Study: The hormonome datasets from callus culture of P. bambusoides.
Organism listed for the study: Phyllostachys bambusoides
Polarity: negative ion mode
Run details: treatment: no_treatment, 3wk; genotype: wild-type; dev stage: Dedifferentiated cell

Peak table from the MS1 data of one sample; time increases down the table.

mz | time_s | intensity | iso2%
333.023 | 1034 | 2.0e3 | -
333.182 | 1034 | 1.7e3 | -
331.119 | 1035 | 3.5e4 | -
333.099 | 1036 | 1.9e3 | -
331.249 | 1037 | 2.1e4 | -
333.111 | 1037 | 1.4e3 | -
331.131 | 1040 | 1.8e3 | -
333.229 | 1040 | 3.2e3 | -
333.182 | 1045 | 1.5e3 | -
330.984 | 1046 | 1.3e3 | -
331.166 | 1047 | 2.5e3 | -
333.146 | 1047 | 1.6e3 | -
333.031 | 1048 | 8.1e3 | -
333.245 | 1050 | 1.9e4 | -
331.240 | 1050 | 2.7e6 | -
333.192 | 1053 | 7.8e4 | -
331.167 | 1054 | 4.4e3 | -
331.203 | 1054 | 2.4e3 | -
331.104 | 1055 | 4.8e3 | -
331.192 | 1056 | 7.3e3 | -
333.156 | 1060 | 5.2e3 | -
333.245 | 1061 | 1.2e4 | -
331.240 | 1061 | 1.5e6 | -
333.147 | 1064 | 2.5e3 | -
331.203 | 1064 | 2.1e3 | -
333.182 | 1066 | 1.9e3 | -
331.131 | 1066 | 1.8e3 | -
333.229 | 1066 | 2.3e3 | -
331.192 | 1069 | 2.4e3 | -
333.229 | 1070 | 1.4e3 | -
331.260 | 1070 | 4.0e3 | -
331.131 | 1071 | 1.5e3 | -
333.031 | 1072 | 1.9e3 | -
333.182 | 1073 | 2.0e3 | -
331.177 | 1075 | 7.8e4 | -
333.110 | 1076 | 1.8e3 | -
331.095 | 1080 | 2.4e3 | -
333.168 | 1080 | 2.8e6 | -
331.204 | 1082 | 1.5e3 | -
333.120 | 1084 | 3.8e3 | -
331.156 | 1085 | 1.6e4 | -
331.192 | 1085 | 2.3e3 | -
333.284 | 1087 | 2.7e3 | -
331.204 | 1087 | 1.3e3 | -
333.207 | 1087 | 2.0e3 | -
331.167 | 1090 | 1.9e3 | -
331.140 | 1091 | 1.4e4 | -
331.249 | 1093 | 3.7e4 | -
330.984 | 1093 | 2.4e3 | -
333.147 | 1094 | 2.8e3 | -
333.050 | 1094 | 2.3e3 | -
331.000 | 1096 | 1.3e4 | -
331.177 | 1096 | 5.2e4 | -
333.135 | 1097 | 1.1e4 | -
333.156 | 1099 | 5.8e3 | -
333.050 | 1100 | 1.2e3 | -
333.208 | 1103 | 1.7e3 | -
333.229 | 1105 | 6.0e3 | -
331.203 | 1105 | 2.3e3 | -
331.192 | 1107 | 1.8e3 | -
333.147 | 1107 | 1.6e3 | -
333.182 | 1108 | 1.5e3 | -
322.166 | 1112 | 3.3e3 | -
322.070 | 1113 | 3.6e3 | -
322.094 | 1113 | 1.3e3 | -
328.120 | 1113 | 2.8e3 | -
328.140 | 1118 | 2.3e3 | -
328.177 | 1121 | 9.7e3 | -
322.130 | 1123 | 1.6e3 | -
328.148 | 1123 | 1.4e3 | -
328.202 | 1127 | 2.6e3 | -
322.137 | 1127 | 2.1e3 | -
328.222 | 1132 | 6.4e5 | -
322.130 | 1136 | 2.0e3 | -
322.187 | 1138 | 1.6e3 | -
322.203 | 1141 | 6.5e3 | -
328.177 | 1144 | 2.0e3 | -
322.151 | 1145 | 1.6e3 | -
328.149 | 1145 | 3.1e3 | -
328.249 | 1148 | 3.6e3 | -
322.130 | 1149 | 4.4e3 | -
322.094 | 1150 | 2.5e3 | -
328.120 | 1152 | 2.0e3 | -
328.167 | 1155 | 1.4e3 | -
328.139 | 1158 | 6.0e3 | -
328.168 | 1160 | 1.4e3 | -
322.211 | 1164 | 1.9e3 | -
322.175 | 1169 | 7.1e3 | -
322.130 | 1170 | 7.8e3 | -
322.166 | 1171 | 6.4e3 | -
328.223 | 1174 | 5.2e6 | -
322.203 | 1175 | 3.7e4 | -
328.185 | 1176 | 8.3e3 | -
322.188 | 1178 | 1.4e3 | -
328.149 | 1181 | 1.7e3 | -
328.167 | 1182 | 1.6e3 | -
328.177 | 1182 | 2.2e3 | -
322.166 | 1186 | 2.7e3 | -
328.249 | 1191 | 2.1e3 | -
322.166 | 1194 | 2.4e3 | -
322.211 | 1199 | 4.0e3 | -
328.140 | 1202 | 2.6e3 | -
328.149 | 1202 | 3.3e3 | -
322.136 | 1204 | 2.3e4 | -
322.187 | 1216 | 1.6e3 | -
322.212 | 1216 | 1.4e3 | -
322.130 | 1223 | 1.9e3 | -
328.156 | 1224 | 1.2e3 | -
322.212 | 1225 | 1.3e3 | -
